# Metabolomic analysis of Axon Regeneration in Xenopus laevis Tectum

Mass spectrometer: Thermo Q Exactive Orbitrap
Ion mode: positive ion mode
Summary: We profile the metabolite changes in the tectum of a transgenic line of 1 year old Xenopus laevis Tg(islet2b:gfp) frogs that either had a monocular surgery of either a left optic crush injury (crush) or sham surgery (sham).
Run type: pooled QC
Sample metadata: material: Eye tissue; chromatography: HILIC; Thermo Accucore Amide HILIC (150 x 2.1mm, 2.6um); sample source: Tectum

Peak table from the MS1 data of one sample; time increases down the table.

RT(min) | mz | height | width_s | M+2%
0.08 | 88.1124 | 5.6e5 | 4 | -
0.20 | 155.1444 | 8.1e5 | 4 | -
0.20 | 118.0864 | 7.6e5 | 4 | -
0.20 | 263.0884 | 7.6e5 | 4 | -
0.20 | 90.9772 | 7.6e5 | 5 | -
0.20 | 144.9820 | 7.4e5 | 5 | -
0.20 | 125.1074 | 7.4e5 | 4 | -
0.20 | 352.1818 | 7.0e5 | 4 | -
0.20 | 305.1565 | 6.9e5 | 4 | -
0.20 | 353.1444 | 6.9e5 | 8 | -
0.20 | 273.1668 | 6.7e5 | 4 | -
0.20 | 217.1044 | 6.7e5 | 4 | -
0.20 | 261.1305 | 6.4e5 | 4 | -
0.20 | 111.0919 | 6.3e5 | 4 | -
0.20 | 346.3098 | 6.2e5 | 4 | -
0.20 | 153.1385 | 6.2e5 | 4 | -
0.20 | 102.1281 | 6.0e5 | 5 | -
0.20 | 104.9926 | 5.4e5 | 6 | -
0.20 | 123.0792 | 5.2e5 | 5 | -
0.20 | 228.2683 | 5.0e5 | 4 | -
0.20 | 597.3391 | 5.0e5 | 5 | -
0.20 | 81.0453 | 4.8e5 | 5 | -
0.20 | 365.1567 | 4.6e5 | 5 | -
0.20 | 553.3126 | 4.5e5 | 7 | -
0.20 | 587.2740 | 4.5e5 | 5 | 31
0.20 | 69.0454 | 4.3e5 | 5 | -
0.20 | 147.1208 | 4.1e5 | 5 | -
0.20 | 119.1181 | 4.1e5 | 5 | -
0.20 | 409.1827 | 4.1e5 | 4 | -
0.20 | 326.3775 | 4.0e5 | 4 | -
0.20 | 631.3001 | 4.0e5 | 4 | -
0.20 | 641.3653 | 3.8e5 | 4 | -
0.20 | 100.1125 | 3.7e5 | 4 | -
0.20 | 321.1304 | 3.5e5 | 8 | -
0.20 | 296.2944 | 3.4e5 | 4 | -
0.20 | 130.1590 | 3.4e5 | 4 | -
0.20 | 129.1387 | 3.3e5 | 5 | -
0.20 | 146.9802 | 3.3e5 | 5 | -
0.20 | 453.2087 | 3.3e5 | 8 | -
0.20 | 493.3127 | 3.2e5 | 4 | -
0.20 | 318.2787 | 3.2e5 | 4 | -
0.20 | 277.1136 | 3.1e5 | 4 | -
0.20 | 340.3204 | 3.1e5 | 5 | -
0.20 | 80.9485 | 3.1e5 | 8 | -
0.20 | 675.3261 | 3.1e5 | 4 | -
0.20 | 270.2787 | 3.0e5 | 4 | -
0.20 | 312.2891 | 2.9e5 | 4 | -
0.20 | 160.1331 | 2.9e5 | 5 | -
0.20 | 89.1159 | 2.8e5 | 5 | -
0.20 | 208.1177 | 2.7e5 | 4 | -
0.20 | 685.3915 | 2.7e5 | 5 | -
0.20 | 313.1979 | 2.7e5 | 4 | -
0.20 | 242.2838 | 2.6e5 | 4 | -
0.20 | 719.3524 | 2.6e5 | 5 | -
0.20 | 368.3518 | 2.5e5 | 5 | -
0.20 | 314.3048 | 2.5e5 | 5 | -
0.20 | 509.2868 | 2.5e5 | 5 | -
0.20 | 543.2477 | 2.4e5 | 5 | -
0.20 | 202.1798 | 2.4e5 | 8 | -
0.20 | 537.3388 | 2.4e5 | 4 | -
0.20 | 94.0656 | 2.3e5 | 5 | -
0.20 | 127.1230 | 2.2e5 | 5 | -
0.20 | 277.1044 | 2.2e5 | 8 | -
0.20 | 337.1457 | 2.2e5 | 4 | -
0.20 | 101.1078 | 2.2e5 | 5 | -
0.20 | 368.4244 | 2.1e5 | 4 | -
0.20 | 193.1812 | 2.1e5 | 5 | -
0.20 | 527.2736 | 2.1e5 | 4 | -
0.20 | 188.1643 | 2.0e5 | 5 | -
0.20 | 348.3254 | 2.0e5 | 8 | -
0.20 | 150.1276 | 2.0e5 | 5 | -
0.20 | 356.3154 | 2.0e5 | 5 | -
0.20 | 141.1384 | 1.9e5 | 4 | -
0.20 | 437.2348 | 1.9e5 | 4 | -
0.20 | 497.2350 | 1.9e5 | 4 | -
0.20 | 729.4175 | 1.8e5 | 5 | -
0.20 | 114.0664 | 1.8e5 | 4 | -
0.20 | 158.1538 | 1.8e5 | 5 | -
0.20 | 581.3650 | 1.8e5 | 4 | -
0.20 | 174.1487 | 1.8e5 | 5 | -
0.20 | 195.1225 | 1.8e5 | 5 | -
0.20 | 372.2582 | 1.8e5 | 8 | -
0.20 | 172.9796 | 1.8e5 | 5 | -
0.20 | 91.0546 | 1.8e5 | 5 | -
0.20 | 108.0810 | 1.7e5 | 5 | -
0.20 | 331.2084 | 1.7e5 | 4 | -
0.20 | 330.3150 | 1.7e5 | 5 | -
0.20 | 239.1484 | 1.7e5 | 4 | -
0.20 | 763.3787 | 1.7e5 | 5 | -
0.20 | 483.2477 | 1.7e5 | 4 | 29
0.20 | 302.2839 | 1.7e5 | 5 | -
0.20 | 136.1120 | 1.7e5 | 5 | -
0.20 | 251.1850 | 1.7e5 | 5 | -
0.20 | 449.2864 | 1.7e5 | 4 | -
0.20 | 114.1279 | 1.6e5 | 4 | -
0.20 | 338.2602 | 1.6e5 | 4 | -
0.20 | 270.3149 | 1.6e5 | 4 | -
0.20 | 148.1331 | 1.6e5 | 5 | -
0.20 | 370.3672 | 1.6e5 | 8 | -
0.20 | 571.2997 | 1.6e5 | 4 | 34
0.20 | 121.9745 | 1.5e5 | 5 | -
0.20 | 254.2838 | 1.5e5 | 5 | -
0.20 | 106.0654 | 1.5e5 | 5 | -
0.20 | 97.0765 | 1.4e5 | 5 | -
0.20 | 137.0457 | 1.4e5 | 5 | -
0.20 | 374.3409 | 1.4e5 | 8 | -
0.20 | 122.0965 | 1.4e5 | 5 | -
0.20 | 71.0736 | 1.4e5 | 7 | -
0.20 | 633.2962 | 1.3e5 | 10 | -
0.20 | 120.0809 | 1.3e5 | 5 | -
0.20 | 752.5139 | 1.3e5 | 8 | -
0.20 | 371.0914 | 1.3e5 | 8 | -
0.20 | 625.3909 | 1.3e5 | 4 | -
0.20 | 102.0553 | 1.3e5 | 13 | -
0.20 | 165.1385 | 1.3e5 | 5 | -
0.20 | 499.2212 | 1.3e5 | 9 | -
0.20 | 280.2996 | 1.2e5 | 5 | -
0.20 | 541.2612 | 1.2e5 | 8 | -
0.20 | 312.3619 | 1.2e5 | 4 | -
0.20 | 255.1564 | 1.2e5 | 5 | -
0.20 | 145.1334 | 1.2e5 | 5 | -
0.20 | 465.2604 | 1.2e5 | 8 | -
0.20 | 172.1694 | 1.2e5 | 5 | -
0.20 | 659.3520 | 1.2e5 | 4 | -
0.20 | 155.1541 | 1.1e5 | 5 | -
0.20 | 677.3224 | 1.1e5 | 8 | -
0.20 | 144.1382 | 1.1e5 | 5 | -
0.20 | 135.0149 | 1.1e5 | 5 | -
0.20 | 169.1697 | 1.1e5 | 5 | -
0.20 | 186.1850 | 1.1e5 | 5 | -
0.20 | 258.2786 | 1.1e5 | 5 | -
0.20 | 172.1330 | 1.0e5 | 6 | -
0.20 | 117.1024 | 1.0e5 | 5 | -
0.20 | 773.4440 | 9.9e4 | 5 | -
0.20 | 183.1490 | 9.6e4 | 9 | -
0.20 | 214.2162 | 9.3e4 | 6 | -
0.20 | 272.2942 | 9.2e4 | 9 | -
0.20 | 291.2157 | 9.1e4 | 6 | -
0.20 | 108.0578 | 9.0e4 | 7 | -
0.20 | 200.2005 | 9.0e4 | 6 | -
0.20 | 88.0762 | 8.8e4 | 7 | -
0.20 | 350.1859 | 8.7e4 | 4 | -
0.20 | 90.0918 | 8.7e4 | 5 | -
0.20 | 140.0680 | 8.7e4 | 9 | -
0.20 | 130.1226 | 8.5e4 | 7 | -
0.20 | 228.2318 | 8.5e4 | 8 | -
0.20 | 158.9639 | 8.5e4 | 6 | -
0.20 | 128.1434 | 8.2e4 | 6 | -
0.20 | 126.1278 | 8.1e4 | 6 | -
0.20 | 181.1333 | 8.0e4 | 8 | -
0.20 | 136.0617 | 7.9e4 | 5 | -
0.20 | 242.2474 | 7.8e4 | 6 | -
0.20 | 156.0419 | 7.8e4 | 8 | -
0.20 | 106.9509 | 7.7e4 | 5 | -
0.20 | 106.0865 | 7.7e4 | 4 | -
0.20 | 276.2684 | 7.6e4 | 5 | -
0.20 | 143.1177 | 7.4e4 | 6 | -
0.20 | 182.1034 | 7.4e4 | 5 | -
0.20 | 294.2790 | 7.4e4 | 7 | -
0.20 | 388.3929 | 7.2e4 | 8 | -
0.20 | 98.0968 | 7.2e4 | 6 | -
0.20 | 368.2884 | 7.2e4 | 5 | -
0.20 | 608.3836 | 7.1e4 | 8 | -
0.20 | 340.3931 | 7.1e4 | 5 | -
0.20 | 529.2704 | 7.0e4 | 9 | -
0.20 | 405.2602 | 6.9e4 | 9 | -
0.20 | 479.2955 | 6.9e4 | 5 | -
0.20 | 384.3466 | 6.9e4 | 5 | -
0.20 | 585.2873 | 6.7e4 | 9 | -
0.20 | 99.0921 | 6.7e4 | 8 | -
0.20 | 400.3046 | 6.7e4 | 9 | -
0.20 | 703.3775 | 6.6e4 | 8 | -
0.20 | 830.5009 | 6.6e4 | 9 | -
0.20 | 358.3309 | 6.6e4 | 7 | -
0.20 | 414.3358 | 6.6e4 | 7 | -
0.20 | 280.1903 | 6.4e4 | 8 | -
0.20 | 439.2212 | 6.4e4 | 8 | -
0.20 | 97.0401 | 6.4e4 | 5 | -
0.20 | 569.3441 | 6.3e4 | 9 | -
0.20 | 244.2267 | 6.3e4 | 6 | -
0.20 | 480.2886 | 6.3e4 | 8 | -
0.20 | 744.4445 | 6.2e4 | 5 | -
0.20 | 713.4434 | 6.2e4 | 8 | -
0.20 | 226.9512 | 6.1e4 | 5 | -
0.20 | 340.3567 | 6.0e4 | 10 | -
0.20 | 164.1432 | 6.0e4 | 8 | -
0.20 | 394.2120 | 5.7e4 | 8 | -
0.20 | 230.2112 | 5.7e4 | 6 | -
0.20 | 257.1782 | 5.5e4 | 8 | -
0.20 | 176.1431 | 5.3e4 | 7 | -
0.20 | 550.6276 | 5.2e4 | 6 | -
0.20 | 243.1830 | 5.2e4 | 7 | -
0.20 | 85.0766 | 5.1e4 | 5 | -
0.20 | 123.9714 | 5.1e4 | 9 | -
0.20 | 460.3103 | 5.1e4 | 9 | -
0.20 | 200.2369 | 5.1e4 | 6 | -
0.27 | 352.1814 | 7.3e5 | 4 | -
0.27 | 305.1561 | 6.8e5 | 4 | -
0.27 | 273.1665 | 6.5e5 | 4 | -
0.27 | 217.1041 | 5.8e5 | 4 | -
